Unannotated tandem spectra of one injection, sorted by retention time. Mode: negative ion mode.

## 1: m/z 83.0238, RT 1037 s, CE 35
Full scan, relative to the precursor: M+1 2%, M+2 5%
Large [over 40%]:
83.024
Small [up to 10%]:
68.000, 65.997, 65.013

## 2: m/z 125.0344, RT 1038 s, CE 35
Large [over 40%]:
125.035, 67.029, 65.997
Medium [10 to 40%]:
115.143, 87.035, 64.090

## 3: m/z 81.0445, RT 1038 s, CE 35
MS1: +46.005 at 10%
Large [over 40%]:
81.045
Medium [10 to 40%]:
65.013
Small [up to 10%]:
78.958, 76.091, 64.018

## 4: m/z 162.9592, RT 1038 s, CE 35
Large [over 40%]:
122.966, 121.051, 56.995
Medium [10 to 40%]:
162.959, 140.977, 136.051, 121.040, 120.056, 82.040
Small [up to 10%]:
146.035, 120.043, 97.039, 95.060, 81.045, 66.009, 65.013

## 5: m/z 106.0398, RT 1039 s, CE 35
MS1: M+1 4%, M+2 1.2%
Large [over 40%]:
106.040
Medium [10 to 40%]:
65.013, 64.018
Small [up to 10%]:
103.919

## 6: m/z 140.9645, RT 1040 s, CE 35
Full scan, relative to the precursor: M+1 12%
Large [over 40%]:
74.993
Small [up to 10%]:
114.009, 63.961

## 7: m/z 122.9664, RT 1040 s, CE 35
Large [over 40%]:
81.045, 56.995
Medium [10 to 40%]:
95.060, 82.029, 65.013, 60.992, 58.029
Small [up to 10%]:
113.017, 95.013, 64.018, 59.984

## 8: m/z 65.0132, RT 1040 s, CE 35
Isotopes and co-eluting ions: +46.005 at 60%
Large [over 40%]:
65.013
Small [up to 10%]:
64.969, 64.006

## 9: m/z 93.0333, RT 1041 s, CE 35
Large [over 40%]:
93.033
Medium [10 to 40%]:
65.013
Small [up to 10%]:
91.117, 90.970, 74.990, 73.010, 72.989, 66.034, 66.017, 66.009, 65.997, 65.039

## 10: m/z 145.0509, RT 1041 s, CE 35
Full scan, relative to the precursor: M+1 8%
Large [over 40%]:
145.051, 118.040
Small [up to 10%]:
100.925, 77.013, 65.013, 64.018

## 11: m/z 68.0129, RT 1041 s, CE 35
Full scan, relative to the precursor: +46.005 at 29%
Large [over 40%]:
68.013, 50.002
Small [up to 10%]:
65.997

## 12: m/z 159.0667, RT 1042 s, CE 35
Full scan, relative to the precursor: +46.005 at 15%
Large [over 40%]:
159.067, 118.941, 106.040, 78.918
Medium [10 to 40%]:
136.952, 132.056, 119.048, 118.040, 92.966, 90.970, 78.958, 74.993, 65.013
Small [up to 10%]:
116.024, 93.053, 91.029, 89.013, 76.990

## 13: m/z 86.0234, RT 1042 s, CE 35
Large [over 40%]:
86.023
Small [up to 10%]:
83.291, 83.131, 79.570, 79.290, 72.886, 72.748, 72.706, 69.681, 66.776, 61.074, 50.670

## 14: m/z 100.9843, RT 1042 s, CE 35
Large [over 40%]:
74.993, 60.992, 58.029, 56.995
Medium [10 to 40%]:
72.879, 57.033

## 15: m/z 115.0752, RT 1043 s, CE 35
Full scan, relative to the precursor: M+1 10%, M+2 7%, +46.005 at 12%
Large [over 40%]:
115.075
Medium [10 to 40%]:
97.930, 74.993, 73.039, 71.049
Small [up to 10%]:
89.013, 73.037, 71.013

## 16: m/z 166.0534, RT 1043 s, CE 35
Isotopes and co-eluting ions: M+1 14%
Large [over 40%]:
166.054, 79.956
Small [up to 10%]:
139.050, 124.051, 97.039, 82.040, 80.964

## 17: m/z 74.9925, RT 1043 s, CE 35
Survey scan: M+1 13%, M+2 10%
Large [over 40%]:
74.993
Small [up to 10%]:
72.992, 59.966, 51.976

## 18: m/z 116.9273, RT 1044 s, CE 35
Large [over 40%]:
116.927
Medium [10 to 40%]:
99.925, 90.009
Small [up to 10%]:
90.970, 73.028, 60.992

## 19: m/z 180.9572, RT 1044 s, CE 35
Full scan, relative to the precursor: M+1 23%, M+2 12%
Large [over 40%]:
140.965, 74.993
Medium [10 to 40%]:
158.975

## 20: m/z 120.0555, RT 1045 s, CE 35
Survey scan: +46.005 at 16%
Large [over 40%]:
120.056
Medium [10 to 40%]:
94.992
Small [up to 10%]:
92.024, 79.029, 65.013, 61.987

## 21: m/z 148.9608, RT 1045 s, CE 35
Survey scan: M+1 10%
Large [over 40%]:
148.961, 74.993
Small [up to 10%]:
106.040, 81.044, 65.013

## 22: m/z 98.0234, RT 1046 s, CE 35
Large [over 40%]:
98.024
Small [up to 10%]:
73.054, 73.051, 72.954, 70.029, 69.884, 67.002, 57.003

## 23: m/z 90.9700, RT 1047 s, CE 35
Large [over 40%]:
90.970
Small [up to 10%]:
74.990, 73.007, 66.899, 64.018, 59.966, 50.002

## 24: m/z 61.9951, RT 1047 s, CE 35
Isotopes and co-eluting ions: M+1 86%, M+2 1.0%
Large [over 40%]:
61.987
Medium [10 to 40%]:
61.995
Small [up to 10%]:
60.992

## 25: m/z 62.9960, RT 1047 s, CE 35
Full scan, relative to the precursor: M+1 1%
Large [over 40%]:
62.996

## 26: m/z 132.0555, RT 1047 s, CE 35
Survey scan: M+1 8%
Large [over 40%]:
132.056, 91.029, 67.029
Medium [10 to 40%]:
105.045, 81.045, 65.013
Small [up to 10%]:
93.000, 64.018, 58.029

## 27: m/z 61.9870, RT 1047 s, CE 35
Large [over 40%]:
61.987
Medium [10 to 40%]:
61.995
Small [up to 10%]:
60.992

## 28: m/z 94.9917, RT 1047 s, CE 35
Large [over 40%]:
94.992, 76.969

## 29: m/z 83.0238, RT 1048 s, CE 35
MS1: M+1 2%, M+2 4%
Large [over 40%]:
83.024
Small [up to 10%]:
65.013

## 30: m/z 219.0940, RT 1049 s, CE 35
Large [over 40%]:
172.216, 171.190, 128.917, 72.916

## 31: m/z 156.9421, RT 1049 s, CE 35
Large [over 40%]:
90.970
Small [up to 10%]:
156.943, 93.053

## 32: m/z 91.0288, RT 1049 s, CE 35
Large [over 40%]:
91.029, 74.990
Medium [10 to 40%]:
50.002
Small [up to 10%]:
79.985, 75.961, 70.042, 59.966, 57.942

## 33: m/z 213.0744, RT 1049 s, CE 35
Large [over 40%]:
213.078
Medium [10 to 40%]:
149.116, 64.969
Small [up to 10%]:
157.015, 156.012, 148.113, 147.100, 146.097, 142.004, 141.001, 137.047, 136.043, 93.053, 92.049, 65.969, 63.961

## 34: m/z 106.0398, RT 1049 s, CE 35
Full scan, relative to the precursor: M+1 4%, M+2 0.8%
Large [over 40%]:
106.040
Medium [10 to 40%]:
65.013, 64.018

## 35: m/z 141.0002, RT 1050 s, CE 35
Large [over 40%]:
74.993
Small [up to 10%]:
141.001, 99.055, 63.961

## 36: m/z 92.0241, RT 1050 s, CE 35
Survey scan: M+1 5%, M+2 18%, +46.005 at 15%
Large [over 40%]:
92.024, 65.013
Small [up to 10%]:
50.002

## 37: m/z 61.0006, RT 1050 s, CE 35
Large [over 40%]:
60.992

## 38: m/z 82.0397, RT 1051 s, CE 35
Large [over 40%]:
82.040
Medium [10 to 40%]:
65.997, 64.018
Small [up to 10%]:
72.951, 72.889, 72.878, 66.009

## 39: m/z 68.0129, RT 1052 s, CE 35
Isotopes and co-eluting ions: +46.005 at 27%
Large [over 40%]:
68.013
Medium [10 to 40%]:
50.002
Small [up to 10%]:
65.997

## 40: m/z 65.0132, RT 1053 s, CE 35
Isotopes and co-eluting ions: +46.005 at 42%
Large [over 40%]:
65.013
Small [up to 10%]:
64.969, 64.006

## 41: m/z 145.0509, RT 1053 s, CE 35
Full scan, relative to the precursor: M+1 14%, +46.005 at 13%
Large [over 40%]:
145.051, 118.040
Small [up to 10%]:
100.925, 86.917, 77.013, 69.931, 65.013, 64.018

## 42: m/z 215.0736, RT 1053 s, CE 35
Large [over 40%]:
215.074
Medium [10 to 40%]:
149.116, 148.961, 66.965, 65.957
Small [up to 10%]:
192.951, 188.954, 174.941, 159.011, 147.100, 144.008, 144.000, 142.997, 139.042, 138.038, 93.053, 92.049, 74.993

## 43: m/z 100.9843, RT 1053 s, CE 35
Large [over 40%]:
74.993, 60.992, 58.029, 56.995
Medium [10 to 40%]:
86.874, 73.910

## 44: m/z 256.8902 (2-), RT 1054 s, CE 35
Large [over 40%]:
256.890, 190.918
Medium [10 to 40%]:
230.911
Small [up to 10%]:
300.904, 300.880, 274.926, 248.922, 234.908, 208.929, 164.939, 90.970, 74.992

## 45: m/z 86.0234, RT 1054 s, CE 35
Large [over 40%]:
86.024
Small [up to 10%]:
78.159, 72.884, 69.840, 66.935, 66.807, 56.465, 54.877, 54.606, 53.647, 50.264

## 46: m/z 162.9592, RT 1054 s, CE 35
Large [over 40%]:
121.051, 56.995
Medium [10 to 40%]:
140.977, 136.051, 122.967, 82.040
Small [up to 10%]:
162.959, 146.035, 121.040, 120.055, 120.043, 65.013

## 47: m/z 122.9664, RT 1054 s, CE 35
Large [over 40%]:
81.045
Medium [10 to 40%]:
82.029, 65.013, 64.018, 59.984, 58.029, 56.995
Small [up to 10%]:
96.044, 95.060, 95.024, 95.013, 79.029, 62.054, 60.992, 54.034

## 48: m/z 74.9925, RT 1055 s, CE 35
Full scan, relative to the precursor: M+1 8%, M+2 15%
Large [over 40%]:
74.993
Small [up to 10%]:
59.966, 58.975

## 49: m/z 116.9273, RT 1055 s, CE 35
Large [over 40%]:
116.927
Medium [10 to 40%]:
99.925
Small [up to 10%]:
99.007, 90.970, 90.009, 73.028, 69.888

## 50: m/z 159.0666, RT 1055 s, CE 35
Large [over 40%]:
118.941, 106.040, 78.918
Medium [10 to 40%]:
159.067, 136.951, 132.056, 118.040, 92.966, 90.970, 78.958, 74.993, 65.013
Small [up to 10%]:
133.051, 119.048, 93.053, 91.029, 90.008, 61.987

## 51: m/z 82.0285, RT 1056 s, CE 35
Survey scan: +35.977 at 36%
Large [over 40%]:
82.029
Medium [10 to 40%]:
65.997
Small [up to 10%]:
73.068, 72.974, 72.931, 66.009, 64.018

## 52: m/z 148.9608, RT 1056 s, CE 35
Large [over 40%]:
148.961, 74.993
Small [up to 10%]:
122.035, 107.024, 106.040, 65.997, 65.013

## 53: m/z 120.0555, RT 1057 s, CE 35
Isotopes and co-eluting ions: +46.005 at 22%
Large [over 40%]:
120.056
Medium [10 to 40%]:
94.992
Small [up to 10%]:
116.125, 115.002, 105.032, 93.984, 93.044, 93.008, 92.057, 92.024, 79.029, 67.032, 65.997, 65.013, 61.987

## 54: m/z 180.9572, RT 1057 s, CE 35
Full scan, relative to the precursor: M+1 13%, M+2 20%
Large [over 40%]:
140.965, 74.993
Medium [10 to 40%]:
158.975
Small [up to 10%]:
180.957

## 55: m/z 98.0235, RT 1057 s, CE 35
Large [over 40%]:
98.024
Small [up to 10%]:
74.915, 70.029

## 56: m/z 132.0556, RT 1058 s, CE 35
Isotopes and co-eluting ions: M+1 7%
Large [over 40%]:
132.056, 91.029, 67.029
Medium [10 to 40%]:
105.045, 81.045, 65.013, 64.018
Small [up to 10%]:
93.000

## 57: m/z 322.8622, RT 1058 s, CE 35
Large [over 40%]:
322.862, 296.883, 256.890
Small [up to 10%]:
282.898, 270.904, 230.910, 219.998

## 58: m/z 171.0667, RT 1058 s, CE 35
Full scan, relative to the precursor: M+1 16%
Large [over 40%]:
171.067
Medium [10 to 40%]:
144.056, 130.040, 105.045, 89.013, 65.013
Small [up to 10%]:
144.019, 129.044, 127.075, 107.916, 106.040, 81.045, 74.963, 72.888, 54.003

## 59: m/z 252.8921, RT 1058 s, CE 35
Large [over 40%]:
232.896, 219.906
Medium [10 to 40%]:
252.892, 74.993
Small [up to 10%]:
216.922, 90.970

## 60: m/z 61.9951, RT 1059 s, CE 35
Large [over 40%]:
61.987
Medium [10 to 40%]:
61.995
Small [up to 10%]:
60.992

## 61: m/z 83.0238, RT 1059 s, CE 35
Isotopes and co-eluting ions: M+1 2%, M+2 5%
Large [over 40%]:
83.024
Small [up to 10%]:
65.013, 56.000

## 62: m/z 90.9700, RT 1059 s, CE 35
Large [over 40%]:
90.970
Small [up to 10%]:
74.990, 65.013, 64.018, 62.959, 51.998, 50.002

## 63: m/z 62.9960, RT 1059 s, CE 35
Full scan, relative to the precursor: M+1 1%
Large [over 40%]:
62.996
Small [up to 10%]:
60.992

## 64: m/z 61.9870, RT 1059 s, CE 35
Large [over 40%]:
61.987
Medium [10 to 40%]:
61.995
Small [up to 10%]:
60.992

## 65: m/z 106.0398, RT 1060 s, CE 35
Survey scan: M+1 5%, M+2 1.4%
Large [over 40%]:
106.040
Medium [10 to 40%]:
65.013, 64.018

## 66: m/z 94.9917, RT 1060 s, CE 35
Large [over 40%]:
94.992, 76.969

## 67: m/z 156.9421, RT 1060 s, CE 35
Large [over 40%]:
90.970
Small [up to 10%]:
156.943, 130.040, 93.053

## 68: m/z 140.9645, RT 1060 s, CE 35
Large [over 40%]:
74.993
Medium [10 to 40%]:
63.961

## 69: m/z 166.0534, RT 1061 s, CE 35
Large [over 40%]:
166.054, 79.956
Small [up to 10%]:
150.008, 124.051, 97.040, 82.040, 81.045, 80.964

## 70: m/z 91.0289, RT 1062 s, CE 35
Large [over 40%]:
91.029
Medium [10 to 40%]:
74.990, 50.002
Small [up to 10%]:
80.013, 65.013, 64.018, 64.006, 59.966

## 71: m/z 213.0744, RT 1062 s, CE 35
Large [over 40%]:
213.078
Medium [10 to 40%]:
149.116, 64.969
Small [up to 10%]:
157.015, 156.012, 148.112, 147.100, 142.004, 141.001, 137.046, 136.043, 93.053, 92.049, 65.968, 63.961

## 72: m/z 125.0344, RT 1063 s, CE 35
Large [over 40%]:
125.035, 67.029, 65.997, 58.029
Medium [10 to 40%]:
97.040, 94.025, 76.020, 72.997

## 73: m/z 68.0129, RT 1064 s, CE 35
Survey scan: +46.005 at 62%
Large [over 40%]:
68.013
Medium [10 to 40%]:
50.002
Small [up to 10%]:
65.997

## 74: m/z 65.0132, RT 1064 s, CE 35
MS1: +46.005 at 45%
Large [over 40%]:
65.013
Small [up to 10%]:
64.969, 64.006

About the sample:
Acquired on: Q Exactive
Method: HILIC negative mode DDA
Dose: 90 nM
Setting: Puget Sound seawater, 8 m depth, summer
Time: 24 hours
Latitude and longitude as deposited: 48.15 N, 123.01 W
Treatment: 13C7,15N-labelled homarine
Material: marine particulate matter on filter
Title: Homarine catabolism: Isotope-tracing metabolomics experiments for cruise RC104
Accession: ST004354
